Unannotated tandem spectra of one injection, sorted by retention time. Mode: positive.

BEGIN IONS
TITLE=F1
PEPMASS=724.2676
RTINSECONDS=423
415.1128 3
667.2047 3
683.2370 17
684.2394 5
685.2395 6
685.4415 100
686.4454 25
END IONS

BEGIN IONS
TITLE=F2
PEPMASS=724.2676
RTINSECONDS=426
683.2293 11
684.2376 3
685.2294 6
685.4346 100
686.4369 25
687.4375 2
END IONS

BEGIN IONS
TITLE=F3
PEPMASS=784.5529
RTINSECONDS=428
77.9421 5
118.0817 7
122.0983 100
123.0902 11
124.0808 10
258.1607 6
265.1302 4
287.1896 5
404.7871 7
445.9618 7
495.2534 5
551.3011 5
607.3845 4
780.6016 4
END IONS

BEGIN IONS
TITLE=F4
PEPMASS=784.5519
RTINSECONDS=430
122.0972 100
123.0929 16
124.0890 10
167.1394 5
243.9439 6
445.9649 6
495.2769 4
608.4473 3
663.4532 7
736.4955 5
END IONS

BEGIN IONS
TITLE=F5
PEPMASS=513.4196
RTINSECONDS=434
143.0188 14
172.1193 11
173.1243 8
258.1406 7
511.3697 11
513.4126 100
END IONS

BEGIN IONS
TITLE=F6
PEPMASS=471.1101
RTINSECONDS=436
102.0888 8
116.0526 19
162.9377 8
172.1163 40
173.1156 8
203.1760 7
286.0276 16
288.0263 10
311.2881 10
348.3502 10
368.3452 17
369.3576 11
468.4416 19
469.3835 100
END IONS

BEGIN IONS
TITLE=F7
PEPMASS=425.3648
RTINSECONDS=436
160.1186 12
288.9964 5
376.3483 5
422.3633 9
423.3332 5
425.3623 100
END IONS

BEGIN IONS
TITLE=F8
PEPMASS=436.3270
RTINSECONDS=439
84.0797 2
190.0757 1
244.1322 1
313.9484 1
351.2166 2
365.2299 2
380.2515 11
381.2560 2
382.2728 1
406.2765 4
420.2822 2
432.9093 1
433.2277 1
436.3210 100
END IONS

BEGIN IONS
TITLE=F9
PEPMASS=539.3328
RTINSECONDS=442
193.1729 3
260.1525 4
287.1478 4
387.9754 4
441.2156 12
442.2118 4
497.2792 100
498.2776 34
498.4137 4
499.2826 7
501.3633 4
504.4473 4
537.3828 12
539.3304 13
END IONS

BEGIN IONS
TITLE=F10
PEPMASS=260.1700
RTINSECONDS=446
106.0616 5
130.0674 6
146.0634 15
147.0670 21
148.0704 4
159.0636 8
175.0618 100
176.0669 12
186.0563 26
187.0553 11
188.0705 28
189.0790 11
190.0809 6
258.1461 6
END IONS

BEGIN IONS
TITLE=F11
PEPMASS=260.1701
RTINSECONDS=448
130.0632 3
146.0604 8
147.0672 11
160.0709 3
162.0604 3
174.0485 3
175.0624 50
176.0684 5
186.0591 9
188.0698 9
189.0780 6
198.0939 3
258.1488 8
260.1665 100
END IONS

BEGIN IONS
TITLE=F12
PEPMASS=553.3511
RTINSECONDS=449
122.0984 8
155.0465 7
286.1688 7
298.3431 13
299.3483 8
304.1332 7
311.3003 6
441.2161 16
442.2090 7
483.4119 8
497.2752 100
498.2779 15
550.6223 56
551.6409 22
END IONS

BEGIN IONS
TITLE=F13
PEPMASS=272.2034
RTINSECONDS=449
146.0613 40
159.0719 68
160.0734 39
166.0694 22
169.0811 20
172.0756 47
184.0751 82
185.0825 25
186.0603 49
187.0562 18
189.0841 18
201.0835 21
202.0971 18
270.1841 100
END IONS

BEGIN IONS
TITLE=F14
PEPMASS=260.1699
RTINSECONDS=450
91.0511 3
118.0617 3
146.0619 14
147.0698 18
148.0792 3
158.0556 7
159.0647 4
172.0701 3
175.0629 55
176.0712 6
186.0559 5
188.0697 12
258.1526 6
260.1671 100
END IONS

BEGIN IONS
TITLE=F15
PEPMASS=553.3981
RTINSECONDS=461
263.1997 7
298.3448 2
313.1827 100
314.1852 17
315.1794 5
550.6265 7
551.6283 3
553.3904 10
END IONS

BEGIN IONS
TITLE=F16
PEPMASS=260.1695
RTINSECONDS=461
144.0425 6
146.0625 30
147.0682 17
149.0812 9
162.0528 7
174.0486 6
175.0624 100
176.0642 19
186.0581 20
188.0723 28
190.0759 6
214.1232 7
216.1051 9
258.1557 18
END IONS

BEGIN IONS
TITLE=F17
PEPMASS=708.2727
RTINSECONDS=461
317.0390 11
333.0620 8
383.0836 9
385.0801 7
415.1114 6
433.1281 5
461.0737 5
651.2109 18
652.1998 5
667.2372 100
668.2393 35
669.2344 42
670.2324 11
685.2458 7
END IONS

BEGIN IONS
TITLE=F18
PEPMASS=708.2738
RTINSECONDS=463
299.0223 13
333.0505 6
335.0438 7
383.0826 14
384.0930 6
651.2075 34
652.2048 6
653.2104 14
667.2356 100
668.2377 42
669.2329 53
670.2235 18
671.2059 7
685.2490 6
END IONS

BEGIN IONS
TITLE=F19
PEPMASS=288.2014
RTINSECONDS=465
146.0605 12
147.0683 14
160.0385 6
162.0607 6
174.0617 6
175.0632 51
176.0693 13
186.0547 68
187.0558 8
188.0729 15
200.0742 12
201.0794 8
286.1797 65
288.1974 100
END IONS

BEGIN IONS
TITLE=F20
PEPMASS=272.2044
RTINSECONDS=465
121.0512 7
159.0681 39
160.0708 19
172.0727 16
173.0911 5
175.0635 11
183.0588 7
184.0765 14
185.0824 9
186.0685 10
188.0624 10
235.2318 8
270.1783 21
272.2018 100
END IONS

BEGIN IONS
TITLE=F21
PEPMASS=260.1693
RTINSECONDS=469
121.0995 7
133.0524 12
146.0585 11
147.0655 44
156.0710 7
159.0653 10
172.0765 8
175.0626 100
176.0637 36
178.0815 9
186.0559 33
188.0734 16
189.0793 11
258.1438 19
END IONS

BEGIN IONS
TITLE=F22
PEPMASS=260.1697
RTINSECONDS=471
100.0763 8
134.0614 10
144.0795 10
146.0609 14
147.0688 30
158.0580 12
159.0676 19
162.0563 13
175.0625 100
176.0674 21
186.0563 33
188.0673 75
189.0794 19
258.1499 18
END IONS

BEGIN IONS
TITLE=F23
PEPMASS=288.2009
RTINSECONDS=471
130.0695 6
146.0622 29
147.0658 17
159.0632 9
162.0515 11
175.0615 62
176.0677 22
186.0538 89
188.0672 30
199.0715 8
200.0733 10
201.0758 9
202.0903 15
286.1789 100
END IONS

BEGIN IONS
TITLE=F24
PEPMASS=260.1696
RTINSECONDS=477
146.0585 20
147.0671 28
148.0722 13
159.0618 13
161.0807 9
162.0481 9
174.0487 9
175.0636 100
176.0670 9
184.0696 8
186.0589 18
188.0715 25
189.0756 11
258.1501 28
END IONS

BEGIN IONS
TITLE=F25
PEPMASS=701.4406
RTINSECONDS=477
197.0728 56
219.9263 69
226.9480 49
258.1452 82
361.1856 100
442.8603 67
531.4856 51
698.4855 95
699.0484 59
END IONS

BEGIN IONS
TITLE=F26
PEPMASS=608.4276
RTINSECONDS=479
123.1076 56
161.1128 91
186.1244 97
263.1216 76
316.1207 59
537.1789 74
564.4254 68
602.8085 65
606.1307 100
END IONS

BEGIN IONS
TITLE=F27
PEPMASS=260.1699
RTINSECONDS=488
93.0569 6
130.0655 20
146.0624 10
147.0688 24
159.0623 6
162.0655 5
175.0622 100
176.0643 7
185.0741 6
186.0607 12
188.0722 34
200.1540 8
240.0667 5
258.1494 10
END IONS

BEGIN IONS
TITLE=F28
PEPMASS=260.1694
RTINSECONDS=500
80.0270 5
119.0679 4
130.0647 9
146.0598 18
147.0712 6
173.0745 5
174.0486 4
175.0614 53
176.0669 12
186.0619 12
188.0689 18
189.0818 5
258.1550 6
260.1661 100
END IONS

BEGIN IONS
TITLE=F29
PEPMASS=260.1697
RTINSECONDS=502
130.0633 5
146.0614 14
147.0677 21
148.0711 4
158.0612 15
159.0688 5
163.0605 4
175.0623 79
176.0673 7
184.1040 5
186.0543 9
188.0724 19
189.0719 4
260.1657 100
END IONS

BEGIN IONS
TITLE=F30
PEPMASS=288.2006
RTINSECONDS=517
131.0459 11
147.0639 12
173.0821 14
174.0562 12
175.0607 64
176.0634 24
177.0543 14
184.0773 12
186.0568 54
188.0768 25
189.0746 16
216.1135 10
240.1345 13
286.1765 100
END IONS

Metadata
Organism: Pseudomonas aeruginosa
MS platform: microTOF LC
Sample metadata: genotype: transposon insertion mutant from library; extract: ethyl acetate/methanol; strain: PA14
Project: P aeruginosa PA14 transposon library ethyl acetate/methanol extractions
